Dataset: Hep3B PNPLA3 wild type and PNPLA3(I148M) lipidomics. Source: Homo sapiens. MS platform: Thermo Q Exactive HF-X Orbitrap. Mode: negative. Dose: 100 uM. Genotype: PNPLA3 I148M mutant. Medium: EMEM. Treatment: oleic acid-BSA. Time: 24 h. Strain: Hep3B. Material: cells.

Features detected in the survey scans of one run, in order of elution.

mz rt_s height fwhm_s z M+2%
1099.2726 716 7.5e4 12 - -
511.4735 717 5.1e4 10 - -
1524.0981 717 4.4e4 5 - -
218.8777 717 3.7e4 11 - -
849.5499 718 3.2e5 6 1 30
875.5667 718 3.1e5 7 1 -
810.5672 718 2.6e5 17 1 23
922.5796 718 1.8e5 24 1 -
756.5560 718 1.3e5 14 1 -
1486.0826 718 5.3e4 6 - -
1548.1106 718 5.1e4 19 - -
1562.1248 718 5.1e4 14 - -
227.0923 718 5.0e4 3 - -
462.3225 718 3.8e4 8 - -
425.4002 719 1.6e5 62 - -
851.6286 719 8.8e4 11 - -
1518.1349 719 7.8e4 6 - -
937.5820 719 5.2e4 5 - -
1517.1330 719 4.5e4 6 - -
900.4983 720 1.3e5 9 1 -
876.4985 720 9.7e4 13 - -
770.4957 720 9.1e4 12 - -
1512.1004 720 8.4e4 8 1 -
798.5376 720 6.5e4 8 - -
794.5714 721 1.2e5 20 - -
702.5870 721 8.1e4 41 - -
482.4664 721 4.6e4 17 - -
894.4820 722 1.3e5 8 - -
1023.5407 722 8.5e4 5 - -
527.4667 722 8.3e4 18 - -
1574.1219 722 7.5e4 8 1 -
1536.1085 722 7.0e4 19 1 88
224.8800 722 6.8e4 13 - -
1017.5240 722 6.3e4 4 - -
297.1531 722 6.2e4 35 - -
482.3360 722 5.3e4 25 - -
962.4689 722 5.2e4 6 - -
815.6485 722 5.0e4 9 - -
468.4504 722 4.7e4 7 - -
1654.1008 722 4.7e4 5 1 -
302.8266 722 4.1e4 4 - -
1532.0689 722 1.2e5 4 1 67
483.4420 722 1.0e5 55 - -
555.4983 722 5.8e4 19 - -
829.5342 722 5.7e4 7 - -
426.4035 722 5.6e4 31 - -
832.6509 722 4.8e4 7 - -
1549.1105 722 4.3e4 10 1 -
762.6016 723 2.1e5 31 - -
672.4984 723 1.3e5 9 - -
742.6329 723 1.1e5 23 1 -
748.6159 723 6.1e4 30 - -
1519.1451 723 5.5e4 6 - -
744.5973 723 5.4e4 6 - -
236.9297 723 5.2e4 31 - -
329.2334 723 4.2e4 7 - -
884.5647 724 3.2e5 16 - -
760.5500 724 1.5e5 17 - -
896.4965 724 1.3e5 9 1 -
868.5982 724 5.6e4 17 - -
1576.1320 724 5.2e4 6 - -
862.5976 725 1.0e5 24 - -
970.5018 725 7.7e4 5 - -
1478.8735 725 6.9e4 9 1 -
232.9313 725 3.7e4 7 - -
902.5145 726 1.8e5 9 1 -
952.5510 726 7.9e4 18 - -
523.5095 726 5.3e4 16 - -
227.0923 726 4.1e4 22 - -
315.2541 726 4.0e4 12 - -
757.6469 727 3.3e5 9 - -
796.5120 727 2.8e5 11 1 24
473.2825 727 1.9e5 25 - -
736.5506 727 1.5e5 19 - -
681.6158 727 4.4e4 13 - -
864.4989 728 7.9e4 15 - -
848.5448 729 1.4e5 10 - -
495.4786 729 8.4e4 23 - -
207.0884 729 7.2e4 22 - -
294.1794 729 7.1e4 30 - -
302.8305 729 6.0e4 11 - -
583.2484 729 5.6e4 4 - -
536.4831 729 5.5e4 7 - -
758.6500 729 1.6e5 10 - -
509.4939 729 6.9e4 23 - -
737.5520 729 6.4e4 14 - -
499.4357 729 6.2e4 52 - -
271.2281 729 4.5e4 27 - -
861.5509 730 1.8e5 9 - -
888.4986 730 1.2e5 6 1 -
586.6289 730 1.1e5 5 - -
578.4360 730 1.1e5 5 - -
1275.7946 730 9.2e4 5 1 -
882.4826 730 9.1e4 7 1 -
608.5067 730 7.0e4 5 - -
621.5212 730 6.5e4 8 - -
859.5486 730 5.8e4 16 - -
537.5305 730 5.0e4 6 - -
333.0957 730 3.6e4 15 - -
696.4881 731 3.3e5 9 1 -
212.9788 731 2.9e5 63 - -
582.7709 731 1.3e5 8 1 -
846.5288 731 1.0e5 10 1 -
1120.0236 731 9.0e4 5 1 -
626.5369 731 7.0e4 8 - -
650.8046 731 6.8e4 10 - -
310.9311 731 6.4e4 27 - -
304.9141 731 6.3e4 10 - -
886.5576 731 6.2e4 13 - -
202.9285 731 5.1e4 18 - -
956.4864 731 4.4e4 5 - -
230.9860 731 4.3e4 16 - -
866.5102 731 4.0e4 7 - -
668.5477 732 3.1e5 9 1 -
862.5584 732 2.3e5 11 1 -
934.6479 732 1.9e5 8 1 -
570.5108 732 1.3e5 6 - -
737.6784 732 9.1e4 9 - -
939.5974 732 8.4e4 7 - -
840.6195 732 5.5e4 6 - -
727.6009 732 4.3e4 18 - -
839.5626 733 2.2e5 12 - -
249.9780 733 1.7e5 62 - -
1122.7152 733 1.0e5 8 1 -
795.5873 733 7.2e4 7 - -
236.1052 733 7.2e4 35 - -
816.5092 733 5.3e4 4 - -
468.4504 733 5.0e4 18 - -
863.6033 733 4.0e4 8 - -
805.6660 734 8.4e4 8 1 -
871.5511 734 4.9e4 12 - -
800.5461 735 2.5e5 19 - -
638.4986 735 9.4e4 6 - -
407.1688 735 7.7e4 27 - -
844.5316 735 6.8e4 11 - -
202.9391 735 4.2e4 8 - -
763.6019 736 1.8e5 15 1 -
903.5183 736 9.4e4 15 1 -
762.5325 736 9.0e4 14 - -
970.5013 736 8.4e4 8 - -
770.5761 736 8.1e4 13 - -
233.9303 736 6.5e4 35 - -
930.6240 736 5.7e4 10 1 -
297.2436 736 4.6e4 4 - -
204.9400 736 4.1e4 12 - -
1038.4892 736 3.8e4 10 - -
880.5335 736 1.4e5 10 1 -
485.0000 736 9.4e4 57 - -
967.5544 736 6.6e4 8 - -
716.6173 736 5.6e4 4 - -
1032.4731 736 4.9e4 9 - -
841.6264 736 4.9e4 10 - -
356.1442 736 4.0e4 12 - -
719.5865 737 8.1e4 27 1 -
897.5022 737 6.4e4 9 - -
661.4818 737 6.1e4 10 - -
232.9310 737 5.2e4 11 - -
759.6543 737 3.7e4 9 - -
825.6343 738 2.7e5 24 1 15
859.5893 738 1.3e5 26 1 -
971.5051 738 4.1e4 12 - -
226.9782 739 2.4e5 13 - -
299.9191 739 1.5e5 14 - -
329.0327 739 1.0e5 20 - -
232.9863 739 5.8e4 8 - -
964.4852 739 5.1e4 12 - -
629.4437 739 4.3e4 12 - -
218.8777 739 3.6e4 9 - -
271.0161 740 9.9e4 14 - -
300.0965 740 8.6e4 21 - -
264.9345 740 4.9e4 10 - -
228.9055 741 7.2e4 15 - -
212.9105 741 7.0e4 16 - -
902.6039 741 5.6e4 5 - -
378.9184 741 4.9e4 11 - -
210.9688 741 3.8e4 10 - -
384.9355 742 7.0e4 11 - -
316.9478 742 5.2e4 14 - -
755.4847 742 4.0e4 8 - -
242.9434 743 1.9e5 30 - -
799.5490 743 5.6e4 6 - -
1233.7850 743 5.4e4 7 1 -
964.5502 743 3.6e4 11 - -
864.5726 743 1.1e5 5 - -
690.5080 743 8.7e4 8 1 -
698.5143 743 8.2e4 24 - -
786.5660 743 5.5e4 17 - -
990.5669 743 4.5e4 11 - -
724.5295 744 6.0e4 5 - -
812.5821 745 3.1e5 11 - -
769.5753 745 1.2e5 15 - -
598.4973 745 5.2e4 7 - -
911.5734 746 1.5e5 5 - -
762.5664 747 2.8e5 8 - -
948.5940 747 1.3e5 5 1 -
788.5799 747 1.2e5 4 - -
1207.7694 747 9.3e4 4 - -
794.5643 748 3.0e5 3 - -
914.5352 748 2.6e5 4 - -
801.6151 748 2.1e5 6 - -
